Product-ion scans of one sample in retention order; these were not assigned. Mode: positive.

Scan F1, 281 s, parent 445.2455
abundant [over 40%] at m/z 429.1271.
less abundant [10 to 40%] at m/z 428.4529,385.0742,427.3119,426.2998,387.0602,333.0624,319.1854,404.4327,403.4342.
low abundance [up to 10%] at m/z 259.0248,413.2572,200.9937,341.1517,360.2541,381.9648,389.2442,149.1045,307.9695,197.1736,357.2085,257.1711,347.3474,355.2821,419.4646,190.1390,430.4536,409.0833,313.2129,321.1754,377.1592,381.3446,276.9197,346.2593,187.1774,234.0755.

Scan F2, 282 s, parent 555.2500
abundant [over 40%] at m/z 496.1674,497.2596.
less abundant [10 to 40%] at m/z 495.2801,525.1630.
low abundance [up to 10%] at m/z 536.8121,267.1761,499.2260,510.3122,518.6718,493.2976,526.1797,537.6892,429.2367,498.2230,527.2689,255.1013,547.2154,519.4488,487.5363,517.2432,505.2906.

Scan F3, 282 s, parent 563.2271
abundant [over 40%] at m/z 495.1905,521.1224,439.1286,546.1168.
less abundant [10 to 40%] at m/z 195.0408,369.1839,488.1572.
low abundance [up to 10%] at m/z 341.0297,229.7772,286.3288,282.0786,302.0688,437.7816,307.0276,304.9282,285.2869,167.0255,162.0878,114.8476,291.2513,253.1152,410.6623.

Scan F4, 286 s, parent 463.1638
abundant [over 40%] at m/z 407.1024,275.0035.
less abundant [10 to 40%] at m/z 351.0610,253.1347,245.0886,189.0706.
low abundance [up to 10%] at m/z 313.2079,408.1307,309.0750.

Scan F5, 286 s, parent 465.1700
abundant [over 40%] at m/z 465.1704,275.0084.
less abundant [10 to 40%] at m/z 276.0118,408.1061,148.1205,147.1171.
low abundance [up to 10%] at m/z 352.0431,277.0128,246.0974,245.0941,351.0399,163.0157,189.0314,407.1021,190.0349.

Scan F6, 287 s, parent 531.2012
abundant [over 40%] at m/z 471.0658,473.2642.
less abundant [10 to 40%] at m/z 513.2719,514.4068,495.0961,512.5437,472.2968,499.1270,475.3057,522.3479,489.1838.
low abundance [up to 10%] at m/z 474.1846,441.5381,373.3650,486.8209,461.0646,457.1827,459.7812,335.3257,237.2322,490.1716,189.0517,403.3412,357.3144,459.0345,363.1970,391.1994,493.2422,399.2139,375.2246,463.3234,433.3178,367.2787,419.0813,467.3531,417.3204.

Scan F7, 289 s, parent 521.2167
abundant [over 40%] at m/z 503.2748,464.2121.
less abundant [10 to 40%] at m/z 465.3434,303.1822,460.9777,512.2875,504.6999,463.0477,209.2529,491.0031,149.1424,429.3381,485.2259.
low abundance [up to 10%] at m/z 439.0499,436.0518,315.1560,417.1273,453.4865.

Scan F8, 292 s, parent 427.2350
abundant [over 40%] at m/z 315.1662,418.8933,185.1230,410.3576,269.1822,409.2469.
less abundant [10 to 40%] at m/z 367.1759,297.2881,203.1187,385.1003,287.3065,369.0591,129.1391,390.9577.
low abundance [up to 10%] at m/z 386.3014,395.3738,392.2658,371.4246,370.2843,325.1402,323.2865,408.2830,149.0698,359.1452,341.2341,411.1307,237.1552,345.1138,404.1715,282.2305,419.9113,414.0497,179.0885,254.1074,328.9516,191.1268.

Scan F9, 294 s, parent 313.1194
abundant [over 40%] at m/z 257.0366,83.0576.
less abundant [10 to 40%] at m/z 175.0381.
low abundance [up to 10%] at m/z 295.2025,227.0463,239.0916,231.0059,253.1705,243.1566,283.1781,281.2231,294.2737.

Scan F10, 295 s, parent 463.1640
abundant [over 40%] at m/z 463.1634.
less abundant [10 to 40%] at m/z 179.0468,275.0078,407.1347.
low abundance [up to 10%] at m/z 147.1168,351.0398,245.0936,189.0310,229.0997,163.0150,189.1641.

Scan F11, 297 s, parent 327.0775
abundant [over 40%] at m/z 253.1895,309.2417.
less abundant [10 to 40%] at m/z 116.0989,251.0599,133.1585,267.2263,295.2863,285.3415,271.3170,280.3094,235.2443.
low abundance [up to 10%] at m/z 217.2336,239.2379,177.2015,281.2886,269.1264,283.2885,268.1936,89.0833,255.1667,290.9448,310.3031,197.0915,211.2195,284.2282,215.1933,195.1384,263.2582,226.0796,307.0846,98.1365,155.0208,181.1653,265.1509,188.8846,223.1645.

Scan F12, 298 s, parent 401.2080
abundant [over 40%] at m/z 245.0630.
less abundant [10 to 40%] at m/z 188.9945.
low abundance [up to 10%] at m/z 241.0355,345.1501,301.1287.

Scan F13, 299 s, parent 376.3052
abundant [over 40%] at m/z 151.0653,341.2710.
less abundant [10 to 40%] at m/z 359.1763.
low abundance [up to 10%] at m/z 358.1800,133.0995,320.1738,191.2475,193.1824,261.1307,319.0695.

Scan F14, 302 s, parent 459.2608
abundant [over 40%] at m/z 441.2789,398.9207,403.1240,301.1841,361.2883,450.4858,442.3867,415.3117.
less abundant [10 to 40%] at m/z 401.1819,374.2185,423.0673,387.2185,418.1972,424.3210,400.3137,427.2297,371.2886,402.0589,440.6575,133.1342,177.2138.
low abundance [up to 10%] at m/z 375.0404,421.0217,337.3931,357.3254,362.2314,353.2602,330.2806,194.9024,395.3866,359.0594,221.2594,429.4826,354.9447,452.9080,343.2962.

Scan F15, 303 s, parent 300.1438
abundant [over 40%] at m/z 282.1088,90.1048,244.0692,283.1069.
less abundant [10 to 40%] at m/z 257.2255,240.1512,258.2301,241.0770,225.8982,214.9820,272.1609,218.0580,243.1237,265.2584,268.2423,254.1683,230.1847.
low abundance [up to 10%] at m/z 239.1831,228.1658,200.1521,170.0653,168.0973,264.0291,241.9878,127.1104,258.8403,216.1461,271.2135,269.2030,285.2083,237.2751,227.1332,175.1948,199.2172,232.0953,201.9812.

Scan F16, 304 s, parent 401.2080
abundant [over 40%] at m/z 245.0573.
less abundant [10 to 40%] at m/z 189.0192.
low abundance [up to 10%] at m/z 345.0882,241.0029,301.2404.

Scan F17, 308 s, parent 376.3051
abundant [over 40%] at m/z 320.1002.
less abundant [10 to 40%] at m/z 319.2252,359.2775,358.2333,316.9170,151.1128,341.1835.
low abundance [up to 10%] at m/z 127.0781,367.6703,316.2502,261.1335,321.1777,340.0081,195.1123,317.9295,166.0774,334.6811,344.2636,120.0817,263.1670.

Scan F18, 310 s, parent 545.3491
abundant [over 40%] at m/z 419.2498,485.2696,536.6675,245.0931.
less abundant [10 to 40%] at m/z 527.0146,487.2416,489.0811,527.7200,513.5444,509.2627,386.8196,345.1696,501.2971.
low abundance [up to 10%] at m/z 507.4289,460.8746,515.3674,510.2451,502.2960,535.6402,429.2000,453.6526,459.9871,277.8330,301.0158,454.4779,472.9686,219.0093,467.2360,488.1569,133.0814,425.1029,449.1714,367.2315,486.1974,499.7831,370.9899.

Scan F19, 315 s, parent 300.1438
abundant [over 40%] at m/z 90.0690,282.1994.
less abundant [10 to 40%] at m/z 283.2419.
low abundance [up to 10%] at m/z 264.0142,240.1730,272.1943,254.2812,253.1915,258.1861,241.0810.

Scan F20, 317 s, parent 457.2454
abundant [over 40%] at m/z 213.0078.
less abundant [10 to 40%] at m/z 156.1382.
low abundance [up to 10%] at m/z 401.0310,157.1416,331.0844,189.0308,245.0939,177.0307.

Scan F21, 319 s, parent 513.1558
abundant [over 40%] at m/z 213.0079,457.0941.
less abundant [10 to 40%] at m/z 401.0317,513.1569.
low abundance [up to 10%] at m/z 245.0939,177.0313,189.0312.

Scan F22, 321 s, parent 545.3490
abundant [over 40%] at m/z 419.1529,245.0394.
less abundant [10 to 40%] at m/z 489.2145,527.3726.
low abundance [up to 10%] at m/z 485.0706,486.0301,536.5883,403.3221,514.0768,477.2624,420.0735,491.3689,363.1577,301.1552,345.1763,503.1743,389.3136,374.2873,315.1780,493.7669,460.7634,215.1894,158.9952,463.1167.

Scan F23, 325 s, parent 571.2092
abundant [over 40%] at m/z 553.5106,513.2603,554.4033.
less abundant [10 to 40%] at m/z 503.2637,515.2676,511.1252,552.4193,514.3462,535.1027,385.2062,512.1746,371.0285.
low abundance [up to 10%] at m/z 508.0765,485.6536,538.3049,451.3362,486.3390,499.1684,527.1878,498.2888,372.7711,301.2691,533.2683,556.3390,497.3737,487.3382,413.1352,541.0950,443.1976,489.0864,528.3047,473.0418,480.0026,439.4188,471.2054,510.3337.

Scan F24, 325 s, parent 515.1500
abundant [over 40%] at m/z 215.0049,459.0917.
less abundant [10 to 40%] at m/z 403.0288.
low abundance [up to 10%] at m/z 515.1548,213.0080,245.0938,214.0115,177.0312,189.0310,458.0977.

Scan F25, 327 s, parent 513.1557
abundant [over 40%] at m/z 213.0080,457.0942.
less abundant [10 to 40%] at m/z 401.0317.
low abundance [up to 10%] at m/z 513.1567,245.0940,177.0311,189.0312.

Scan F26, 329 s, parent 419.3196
abundant [over 40%] at m/z 192.0956,191.0896,209.1222,163.1168.
less abundant [10 to 40%] at m/z 162.1106.
low abundance [up to 10%] at m/z 373.3149,190.0835,133.0841,372.3091,134.0904,208.1158,191.1111,150.0854.

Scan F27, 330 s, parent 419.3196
abundant [over 40%] at m/z 209.1096.
less abundant [10 to 40%] at m/z 401.3076,400.3200,191.0998,192.0949,208.2165,373.3143.
low abundance [up to 10%] at m/z 372.3262,163.1531,162.1282,190.0659.

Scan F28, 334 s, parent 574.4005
abundant [over 40%] at m/z 516.2331.
less abundant [10 to 40%] at m/z 376.1616,266.8696,310.9244,413.6599,92.9862,395.0441,317.3307,198.1234,131.9125,324.7285,194.9932,318.7115,436.4187,258.7408.

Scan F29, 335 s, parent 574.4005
abundant [over 40%] at m/z 556.3680,557.2758.
less abundant [10 to 40%] at m/z 565.7548,514.1162,516.3472,515.2039,517.2764,539.5168,487.7008,488.4104,531.2178.
low abundance [up to 10%] at m/z 512.3806,518.2139,555.3547,503.2055,351.1367,554.4442,484.2767,389.2478,540.6799,439.9579,538.2874,529.1867,533.1235,404.8549,222.2404,535.1422,542.4888,433.2762,519.3551,558.1598,468.3336,483.0617,219.0271,511.0742,447.2512.

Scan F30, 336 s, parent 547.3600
abundant [over 40%] at m/z 530.3091,529.3245,487.2256.
less abundant [10 to 40%] at m/z 488.2155,538.5681.
low abundance [up to 10%] at m/z 503.1455,237.2497,475.3572,537.8599,458.2961,511.2588,457.1720,432.3751,469.9341,528.3964,491.1351,531.0536,177.1605,387.1891,516.0253,465.3058,293.2482,335.1682,517.6771,404.1655,537.2123,121.1648.

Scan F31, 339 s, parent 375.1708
abundant [over 40%] at m/z 319.1092,375.1720,263.0467.

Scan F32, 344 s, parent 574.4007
abundant [over 40%] at m/z 516.2313,545.3438.
less abundant [10 to 40%] at m/z 535.2864,205.7795,544.2364,241.8404,318.0611,163.8200,375.1494,182.8064,142.9949,310.9363,101.1293.

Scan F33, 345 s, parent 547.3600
abundant [over 40%] at m/z 538.2250,529.3603,530.3559.
less abundant [10 to 40%] at m/z 487.2374,539.0105.
low abundance [up to 10%] at m/z 488.2677,511.2759,474.9194,491.2096,219.2712,503.2303,488.9819,464.7946,458.3770,512.3528,237.2384,521.7917,309.2365,432.2059,475.5458,311.3789,531.2020,515.4587,431.2977.

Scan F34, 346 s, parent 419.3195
abundant [over 40%] at m/z 192.0956,191.0896,209.1222,163.1167.
less abundant [10 to 40%] at m/z 162.1106.
low abundance [up to 10%] at m/z 373.3149,190.0835,133.0840,372.3093,134.0903,208.1160,150.0853,191.1114.

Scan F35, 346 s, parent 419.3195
abundant [over 40%] at m/z 209.1080.
less abundant [10 to 40%] at m/z 401.2859,400.3326,191.1130,192.1097,208.2426,373.2965.
low abundance [up to 10%] at m/z 372.3436,163.1204,162.1610,190.1290.

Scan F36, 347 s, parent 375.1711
abundant [over 40%] at m/z 319.1092,375.1721,263.0467.

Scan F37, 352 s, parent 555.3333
abundant [over 40%] at m/z 537.3937,487.1133,546.6954,536.2667,495.2085,457.3041,499.2323,415.2657.
less abundant [10 to 40%] at m/z 538.4393,533.2454,496.5924,523.4882,133.1199,467.5023,497.3724,488.3249,479.3306,511.4515,247.2778,525.2858,423.2468,355.3441,509.3599,519.1985,483.2042,322.9856,465.3397,534.4348,500.2791,421.1605,512.2998,344.1837,359.3577,492.4435,361.3361,508.1219.

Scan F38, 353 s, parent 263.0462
abundant [over 40%] at m/z 245.1990.
less abundant [10 to 40%] at m/z 217.2151,227.2213.
low abundance [up to 10%] at m/z 203.2271,137.1413,123.1376,183.1174,165.1001,149.0598,207.1638,151.0776,244.1868,121.0488,105.1279,163.1545,119.0640,193.1958,191.2241.

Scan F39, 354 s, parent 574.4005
abundant [over 40%] at m/z 488.2975,556.4707,557.3693,558.2026.
less abundant [10 to 40%] at m/z 518.2812,514.1751,538.5133,366.7097,487.1496,282.1476,539.4139,451.3030,565.0084,529.0243,513.3319,419.2858,463.3180,327.0068,555.4058,528.3629,458.3609,380.1470,489.2242.
low abundance [up to 10%] at m/z 497.3442,423.8255,230.2258,244.9518,530.3511,530.9985,420.3885,483.0409,436.4447,494.4187,406.0426,519.2719,360.7756.

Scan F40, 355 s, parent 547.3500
abundant [over 40%] at m/z 530.3068,487.1563,529.3542,538.1666,488.1989.
less abundant [10 to 40%] at m/z 538.8972.
low abundance [up to 10%] at m/z 528.5901,489.1615,491.0506,475.2885,509.1930,503.3425,347.3643,511.0917,431.2108,377.1408,237.1807,341.2298,251.1346,414.0918,396.7729,403.2325,355.2215,504.1679,461.9865,274.1704,229.1062,485.3165,473.3012,515.2162,479.3535.

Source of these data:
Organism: Homo sapiens
MS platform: LTQ Velos ETD
Run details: material: cerebrospinal fluid; clinical group: reference population (no known metabolic disease); method: lipidomics LC-MS/MS positive mode
Data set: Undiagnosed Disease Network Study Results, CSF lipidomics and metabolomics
